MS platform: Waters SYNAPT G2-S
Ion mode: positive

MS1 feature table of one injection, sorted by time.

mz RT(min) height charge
491.024 9.61 7.1e2 -
545.983 9.61 6.1e2 -
197.029 9.61 5.6e2 -
798.980 9.61 5.6e2 2
730.521 9.61 5.2e2 -
340.975 9.61 5.1e2 -
488.969 9.61 5.1e2 2
787.994 9.61 5.0e2 -
211.008 9.61 4.9e2 -
593.974 9.61 3.9e2 -
467.954 9.61 3.8e2 -
313.980 9.63 2.0e3 -
192.014 9.63 1.5e3 1
332.986 9.63 1.5e3 -
125.008 9.63 1.3e3 -
511.990 9.63 1.3e3 -
225.009 9.63 1.3e3 -
196.992 9.63 1.3e3 -
450.977 9.63 1.3e3 -
440.982 9.63 1.3e3 2
169.046 9.63 1.2e3 -
446.982 9.63 1.2e3 -
440.483 9.63 1.2e3 -
585.983 9.63 1.0e3 2
660.972 9.63 1.0e3 1
333.985 9.63 1.0e3 2
274.043 9.63 9.2e2 -
489.031 9.63 8.7e2 -
225.988 9.63 8.1e2 2
846.003 9.63 7.9e2 2
168.050 9.63 7.8e2 -
334.949 9.63 7.8e2 -
548.943 9.63 7.2e2 1
419.514 9.63 7.1e2 -
238.019 9.63 7.1e2 -
234.993 9.63 6.9e2 -
144.032 9.63 6.8e2 -
749.993 9.63 6.6e2 2
800.479 9.63 6.5e2 1
140.988 9.63 6.4e2 -
748.995 9.63 5.9e2 -
758.979 9.63 5.6e2 2
177.998 9.63 5.4e2 -
370.987 9.63 5.4e2 -
277.003 9.63 5.3e2 -
655.976 9.63 5.0e2 -
448.970 9.63 4.9e2 -
595.967 9.63 4.6e2 -
807.972 9.63 4.5e2 -
134.992 9.63 4.3e2 -
103.006 9.63 4.3e2 -
209.014 9.63 3.9e2 -
323.000 9.65 1.9e3 -
143.030 9.65 1.7e3 -
148.024 9.65 1.7e3 -
210.024 9.65 1.6e3 -
143.018 9.65 1.3e3 -
140.055 9.65 1.3e3 -
489.018 9.65 1.3e3 -
333.486 9.65 1.2e3 -
439.982 9.65 1.2e3 -
215.003 9.65 1.2e3 -
543.985 9.65 1.2e3 -
250.979 9.65 1.1e3 -
432.996 9.65 1.1e3 -
153.003 9.65 1.1e3 -
168.032 9.65 9.2e2 -
596.971 9.65 7.4e2 -
546.983 9.65 7.4e2 -
654.479 9.65 7.3e2 -
447.970 9.65 6.8e2 -
196.009 9.65 6.5e2 -
489.970 9.65 6.1e2 2
184.045 9.65 6.0e2 -
182.998 9.65 5.8e2 -
240.986 9.65 5.2e2 -
341.003 9.65 5.2e2 -
226.987 9.65 4.4e2 -
633.971 9.65 4.3e2 -
704.465 9.65 4.2e2 -
106.997 9.65 4.0e2 -
574.998 9.65 3.9e2 -
366.998 9.65 3.8e2 -
257.013 9.66 1.7e3 -
489.024 9.66 1.4e3 -
512.986 9.66 1.3e3 1
747.990 9.66 1.1e3 2
692.985 9.66 1.1e3 2
652.982 9.66 1.1e3 -
741.009 9.66 1.1e3 2
171.031 9.66 1.1e3 -
751.490 9.66 9.7e2 2
382.982 9.66 9.2e2 -
584.983 9.66 9.0e2 -
466.948 9.66 8.7e2 -
691.982 9.66 8.2e2 2
151.040 9.66 8.1e2 -
848.003 9.66 8.0e2 2
836.520 9.66 7.7e2 1
451.970 9.66 6.9e2 -
340.006 9.66 6.1e2 -
835.526 9.66 6.0e2 -
357.026 9.66 5.3e2 -
621.523 9.66 5.1e2 -
538.994 9.66 4.8e2 -
285.028 9.66 4.8e2 -
295.014 9.66 4.7e2 -
788.496 9.66 4.6e2 2
371.989 9.66 3.7e2 -
437.986 9.68 1.8e3 2
639.998 9.68 1.8e3 2
419.013 9.68 1.8e3 1
544.984 9.68 1.7e3 2
329.989 9.68 1.7e3 2
186.991 9.68 1.5e3 -
728.022 9.68 1.5e3 2
651.980 9.68 1.4e3 2
838.031 9.68 1.3e3 -
746.996 9.68 1.2e3 2
634.509 9.68 9.0e2 -
330.988 9.68 8.1e2 -
750.986 9.68 6.5e2 -
122.045 9.68 6.2e2 -
700.472 9.68 6.1e2 2
328.955 9.68 5.9e2 -
129.019 9.68 5.5e2 -
197.010 9.68 5.2e2 -
629.009 9.68 4.6e2 -
846.996 9.68 4.6e2 -
755.985 9.68 4.5e2 -
699.971 9.68 4.2e2 -
506.007 9.68 4.0e2 -
640.998 9.71 1.9e3 2
327.018 9.71 1.8e3 1
283.029 9.71 1.7e3 -
737.012 9.71 1.3e3 2
680.996 9.71 1.2e3 2
652.976 9.71 1.0e3 -
544.486 9.71 1.0e3 -
651.482 9.71 9.3e2 -
734.977 9.71 9.0e2 -
152.019 9.71 7.8e2 -
736.010 9.71 7.7e2 2
124.991 9.71 7.7e2 -
211.044 9.71 7.6e2 -
540.988 9.71 7.0e2 2
844.511 9.71 6.0e2 2
411.033 9.71 5.7e2 -
167.055 9.71 5.6e2 -
141.056 9.71 5.1e2 -
233.977 9.71 5.0e2 -
843.011 9.71 5.0e2 2
789.996 9.71 4.8e2 2
168.980 9.71 4.8e2 -
183.049 9.71 4.6e2 -
648.985 9.71 4.6e2 -
221.029 9.71 4.2e2 -
427.001 9.73 1.9e3 -
273.044 9.73 1.5e3 -
647.988 9.73 7.9e2 2
573.998 9.73 6.5e2 2
361.006 9.73 6.4e2 -
317.016 9.73 6.0e2 -
347.092 9.73 5.9e2 -
592.972 9.73 5.4e2 -
111.010 9.73 5.1e2 -
433.004 9.73 4.8e2 -
318.999 9.73 4.7e2 -
840.023 9.73 4.4e2 -
309.007 9.73 3.7e2 -
477.986 9.74 1.2e3 2
599.055 9.74 8.6e2 -
433.992 9.74 7.3e2 -
212.040 9.74 7.1e2 -
688.985 9.74 7.1e2 2
265.018 9.74 6.7e2 -
736.509 9.74 6.5e2 -
142.041 9.74 6.2e2 -
445.990 9.74 4.7e2 -
241.019 9.74 4.3e2 -
128.025 9.74 4.1e2 -
236.148 9.74 3.8e2 -
478.986 9.76 7.0e2 2
438.980 9.76 6.0e2 -
634.470 9.76 5.2e2 -
460.952 9.76 4.6e2 -
426.975 9.76 4.2e2 -
393.981 9.78 8.0e2 -
392.021 9.78 7.0e2 -
130.096 9.78 4.5e2 -
652.484 9.78 4.2e2 -
520.982 9.79 6.4e2 -
299.149 9.79 4.5e2 -
758.218 9.79 4.0e2 -
260.170 9.81 1.9e3 -
114.066 9.81 1.8e3 -
505.005 9.81 1.3e3 -
624.950 9.81 6.9e2 1
221.030 9.81 5.8e2 -
756.945 9.81 4.9e2 -
536.001 9.81 4.7e2 -
158.092 9.81 4.1e2 -
201.956 9.81 4.0e2 -
410.031 9.83 2.0e3 -
542.951 9.83 7.3e2 -
389.113 9.83 6.4e2 -
116.070 9.83 4.8e2 -
291.001 9.85 8.2e2 -
311.102 9.85 5.8e2 -
290.145 9.86 1.4e3 -
681.997 9.86 1.2e3 -
789.990 9.86 5.8e2 -
817.050 9.86 5.6e2 -
641.497 9.86 4.0e2 -
741.960 9.86 4.0e2 -
323.000 9.88 1.6e3 1
633.509 9.88 1.5e3 2
184.073 9.88 1.1e3 -
303.018 9.88 9.8e2 -
585.485 9.88 7.7e2 -
651.981 9.88 7.1e2 -
681.491 9.88 6.0e2 -
143.038 9.88 5.6e2 -
149.025 9.88 4.7e2 -
835.519 9.88 4.4e2 -
625.015 9.88 4.4e2 -
392.018 9.88 4.3e2 -
110.014 9.88 4.1e2 -
650.987 9.88 3.9e2 -
167.019 9.88 3.9e2 -
340.002 9.88 3.8e2 -
653.982 9.88 3.6e2 2
109.013 9.90 1.9e3 -
170.035 9.90 1.4e3 -
632.509 9.90 1.3e3 -
644.493 9.90 1.2e3 -
643.493 9.90 1.2e3 -
412.986 9.90 9.9e2 -
739.508 9.90 9.9e2 2
411.988 9.90 9.8e2 -
450.979 9.90 9.6e2 -
489.030 9.90 9.3e2 -
332.985 9.90 8.6e2 -
359.012 9.90 8.5e2 -
234.993 9.90 7.3e2 -
750.991 9.90 7.1e2 2
692.482 9.90 6.8e2 -
206.990 9.90 6.6e2 -
547.982 9.90 5.2e2 2
211.025 9.90 5.0e2 -
182.998 9.90 4.8e2 -
441.482 9.90 4.5e2 2
193.015 9.90 4.5e2 -
513.989 9.90 4.1e2 -
189.024 9.90 4.0e2 -
846.007 9.90 4.0e2 -
452.969 9.91 1.0e3 -
196.027 9.91 9.9e2 -
450.970 9.91 9.0e2 -
278.026 9.91 8.3e2 -
743.970 9.91 7.4e2 -
439.983 9.91 7.2e2 2
141.051 9.91 5.7e2 -
789.491 9.91 5.7e2 -
168.998 9.91 4.9e2 -
847.502 9.91 3.7e2 2
257.031 9.93 1.7e3 -
510.989 9.93 1.6e3 1
142.035 9.93 1.5e3 -
167.035 9.93 1.3e3 -
215.003 9.93 1.0e3 -
333.486 9.93 6.6e2 -
529.976 9.93 5.5e2 -
333.985 9.93 5.2e2 -
227.006 9.93 5.2e2 -
451.972 9.93 4.9e2 -
839.023 9.93 4.7e2 -
546.980 9.93 4.7e2 -
102.009 9.93 4.4e2 -
394.968 9.93 4.4e2 -
240.987 9.93 4.3e2 -
489.470 9.93 3.7e2 -
800.984 9.93 3.7e2 -
314.977 9.95 1.3e3 -
258.027 9.95 1.2e3 -
440.982 9.95 9.4e2 1
274.041 9.95 9.3e2 -
313.972 9.95 7.3e2 -
720.006 9.95 6.2e2 -
226.009 9.95 5.5e2 -
334.485 9.95 4.8e2 -
299.992 9.95 4.6e2 -
664.971 9.95 3.8e2 -
126.022 9.98 1.9e3 -
489.022 9.98 1.6e3 1
225.009 9.98 1.3e3 -
334.948 9.98 9.8e2 -
505.005 9.98 6.9e2 -
208.969 9.98 5.3e2 -
468.952 9.98 4.2e2 -
211.022 9.98 3.7e2 -
180.974 9.99 1.1e3 1
525.158 9.99 8.0e2 -
466.953 9.99 7.4e2 -
476.076 9.99 5.3e2 2
737.156 10.01 1.6e3 1
161.980 10.01 1.5e3 -
294.968 10.01 6.7e2 -
336.947 10.01 5.2e2 -
559.097 10.01 4.3e2 1
252.134 10.03 1.7e3 -
250.980 10.03 9.4e2 -
403.155 10.03 4.1e2 -
343.119 10.03 3.7e2 -
178.017 10.03 3.7e2 -
545.129 10.03 3.7e2 -
144.138 10.05 7.2e2 -
715.184 10.05 5.9e2 -
138.964 10.05 5.7e2 -
445.987 10.05 4.2e2 -
196.010 10.05 3.9e2 -
242.106 10.05 3.9e2 -
262.139 10.06 1.2e3 -
432.925 10.06 7.6e2 -
430.111 10.06 4.1e2 -
548.949 10.06 4.0e2 -
545.140 10.06 3.7e2 -
129.074 10.06 3.6e2 -
144.032 10.08 3.9e2 -
738.149 10.08 3.9e2 1
209.128 10.10 7.1e2 -
643.106 10.10 6.4e2 1
126.091 10.10 5.1e2 -
256.119 10.10 3.7e2 -
524.162 10.11 1.4e3 1
241.103 10.11 1.1e3 -
429.110 10.11 1.0e3 -
229.103 10.11 5.4e2 -
260.196 10.13 6.6e2 -
297.007 10.13 5.6e2 -
164.107 10.13 5.0e2 -
256.116 10.13 4.9e2 -
180.102 10.13 4.8e2 -
208.970 10.13 4.4e2 -
168.033 10.13 4.4e2 -
343.098 10.13 3.7e2 -
110.060 10.15 7.4e2 -
120.953 10.15 5.3e2 -
223.092 10.15 4.6e2 -
684.200 10.15 4.3e2 -
163.060 10.17 1.6e3 -
343.122 10.17 1.1e3 -
362.109 10.17 5.7e2 -
167.037 10.17 5.3e2 -
389.131 10.17 5.1e2 -
179.118 10.17 3.8e2 -
215.016 10.18 1.1e3 -
430.197 10.18 1.1e3 -
787.173 10.18 8.7e2 1
813.329 10.18 5.5e2 1
237.123 10.18 4.6e2 -
275.150 10.20 4.4e2 -
153.004 10.20 4.2e2 -
526.975 10.25 1.1e3 -
347.120 10.25 6.6e2 -
539.137 10.25 3.7e2 -
246.133 10.26 9.9e2 -
350.933 10.26 6.7e2 -
140.001 10.26 4.2e2 -
278.065 10.26 4.0e2 -
138.054 10.26 3.7e2 -
331.147 10.28 8.7e2 -
429.997 10.28 4.2e2 -
423.191 10.30 3.9e2 -
100.075 10.30 3.8e2 -
159.112 10.31 6.6e2 -
279.093 10.31 4.5e2 -
203.149 10.31 4.0e2 -
171.149 10.33 1.4e3 -
334.960 10.35 5.5e2 -
144.101 10.37 4.5e2 -
114.127 10.38 5.8e2 -
128.623 10.40 1.3e3 -
208.169 10.40 4.6e2 -
199.180 10.40 4.5e2 -
245.185 10.42 3.8e2 -
514.532 10.42 3.6e2 -
313.982 10.43 4.8e2 -
311.170 10.43 3.7e2 -
179.127 10.45 1.2e3 2
156.066 10.45 6.2e2 -
166.035 10.45 4.2e2 -
184.060 10.45 3.6e2 -
199.143 10.47 4.1e2 -
267.133 10.47 3.6e2 -
228.170 10.49 4.3e2 -
306.304 10.49 4.1e2 -
487.155 10.53 3.7e2 -
605.274 10.55 7.1e2 2
229.154 10.55 5.4e2 -
